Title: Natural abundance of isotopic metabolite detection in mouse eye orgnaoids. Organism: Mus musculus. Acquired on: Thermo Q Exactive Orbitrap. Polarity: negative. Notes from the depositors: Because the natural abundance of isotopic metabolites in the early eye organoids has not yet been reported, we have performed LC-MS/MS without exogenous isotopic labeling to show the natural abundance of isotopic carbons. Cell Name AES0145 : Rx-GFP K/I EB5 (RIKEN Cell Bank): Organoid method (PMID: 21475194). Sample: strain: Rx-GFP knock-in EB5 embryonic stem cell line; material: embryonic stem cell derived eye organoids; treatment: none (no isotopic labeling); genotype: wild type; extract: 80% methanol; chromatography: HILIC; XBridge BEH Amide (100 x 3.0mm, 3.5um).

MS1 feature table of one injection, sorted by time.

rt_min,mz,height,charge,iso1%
20.64,74.025,7.7e5,-,-
20.64,89.047,7.5e5,-,-
20.64,122.025,1.6e5,-,-
20.64,104.044,5.3e4,-,-
20.66,89.044,3.0e5,-,-
20.66,89.034,2.9e5,-,-
20.66,89.014,1.9e5,-,-
20.69,89.016,3.0e5,-,-
20.69,60.993,9.5e4,-,-
20.77,89.035,2.2e5,-,-
20.77,88.981,6.4e4,-,-
20.80,89.002,7.4e5,-,-
20.80,116.063,1.5e5,-,-
20.83,89.049,3.0e5,-,-
20.83,89.114,2.3e5,-,-
20.83,92.026,4.5e4,-,-
20.85,130.051,1.9e5,-,-
20.85,130.082,1.3e5,-,-
